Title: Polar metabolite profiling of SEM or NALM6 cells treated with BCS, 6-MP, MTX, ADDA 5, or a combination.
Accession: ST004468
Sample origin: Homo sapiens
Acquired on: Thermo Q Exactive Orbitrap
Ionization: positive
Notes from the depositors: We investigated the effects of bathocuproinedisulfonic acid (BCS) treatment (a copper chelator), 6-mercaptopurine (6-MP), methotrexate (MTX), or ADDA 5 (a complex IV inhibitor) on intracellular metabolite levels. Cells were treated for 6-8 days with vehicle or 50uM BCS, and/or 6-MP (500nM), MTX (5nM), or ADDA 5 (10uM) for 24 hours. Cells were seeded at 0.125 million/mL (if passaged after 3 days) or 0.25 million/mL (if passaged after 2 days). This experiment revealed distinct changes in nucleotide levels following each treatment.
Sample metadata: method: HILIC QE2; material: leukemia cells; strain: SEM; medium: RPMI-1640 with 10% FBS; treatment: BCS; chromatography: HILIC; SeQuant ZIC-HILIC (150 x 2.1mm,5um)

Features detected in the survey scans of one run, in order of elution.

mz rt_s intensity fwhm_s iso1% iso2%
667.009 352 1.7e5 16 - -
537.092 352 1.5e5 12 - -
454.054 352 1.5e5 17 - -
253.027 352 1.5e5 12 - -
139.113 352 1.5e5 13 - -
165.996 352 1.3e5 23 - -
209.045 352 1.3e5 23 - -
406.015 352 1.2e5 19 - -
381.991 352 1.2e5 13 - -
340.012 352 1.1e5 10 - -
136.087 352 9.2e4 10 - -
367.005 354 7.3e5 19 18 -
561.074 354 6.1e5 20 27 -
162.076 354 5.4e5 28 - -
385.069 354 4.4e5 85 19 -
173.056 354 3.8e5 29 - -
420.955 354 3.7e5 68 - -
335.105 354 2.9e5 17 - -
336.023 354 2.8e5 29 - -
383.000 354 2.2e5 19 - -
168.090 354 2.1e5 16 - -
302.989 354 2.0e5 26 - -
385.087 354 1.9e5 19 - -
350.002 354 1.9e5 26 - -
112.039 354 1.8e5 85 - -
296.097 354 1.7e5 33 - -
133.099 354 1.7e5 15 - -
261.060 354 1.7e5 20 - -
304.150 354 1.1e5 12 - -
393.291 354 1.1e5 30 - -
303.082 354 9.9e4 19 - -
380.984 354 9.4e4 88 - -
284.076 354 9.1e4 22 - -
254.012 354 8.9e4 19 - -
445.177 354 8.6e4 19 - -
304.066 355 3.3e5 30 - -
591.085 355 2.6e5 67 33 -
140.016 355 2.2e5 23 - -
150.001 355 2.2e5 25 - -
350.080 355 1.6e5 29 - -
320.999 355 1.4e5 23 - -
193.159 355 1.3e5 70 - -
141.123 355 1.2e5 13 - -
122.006 355 1.1e5 32 - -
191.027 355 1.1e5 26 - -
90.547 355 9.9e4 12 - -
221.092 355 9.5e4 42 - -
318.082 355 8.9e4 20 - -
284.041 355 8.6e4 23 - -
786.599 357 3.4e5 35 - -
91.107 357 2.9e5 17 - -
209.092 357 1.8e5 23 - -
207.076 357 1.8e5 29 - -
394.170 357 1.7e5 15 - -
153.042 357 1.7e5 23 - -
258.097 357 1.6e5 46 - -
289.072 357 1.4e5 23 - -
362.080 357 1.3e5 23 - -
459.070 357 1.3e5 44 - -
179.082 357 1.2e5 30 - -
74.087 357 1.2e5 13 - -
185.045 357 1.1e5 22 - -
811.603 357 9.8e4 25 - -
789.618 358 3.2e5 41 - -
132.107 358 2.5e5 17 - -
86.094 358 1.1e5 10 - -
227.055 358 1.0e5 20 - -
313.143 358 9.0e4 10 - -
681.482 358 8.8e4 25 - -
225.087 359 9.5e5 20 15 -
283.038 359 7.4e5 41 - -
80.049 359 9.4e4 20 - -
158.118 359 9.0e4 41 - -
150.058 361 8.0e5 6 - -
319.020 361 7.9e5 39 17 -
253.082 361 7.0e5 20 20 -
335.015 361 3.6e5 30 - -
228.098 361 2.3e5 22 - -
762.593 361 1.6e5 42 - -
181.097 361 1.5e5 29 - -
350.157 361 9.9e4 43 - -
90.547 361 9.9e4 51 - -
180.175 361 9.7e4 88 - -
758.567 361 9.7e4 15 - -
211.169 361 9.3e4 70 - -
347.097 361 8.6e4 19 - -
746.605 362 1.8e5 36 - -
721.505 362 1.5e5 88 - -
734.568 362 1.5e5 54 - -
732.552 362 1.3e5 48 - -
502.244 362 1.2e5 28 - -
209.154 362 1.2e5 73 - -
227.103 364 2.4e5 22 - -
130.061 364 1.7e5 42 - -
277.199 364 1.5e5 85 - -
229.199 364 1.3e5 65 - -
194.066 364 1.3e5 15 - -
790.621 364 9.4e4 19 - -
277.103 365 4.2e5 20 - -
239.139 365 4.2e5 77 - -
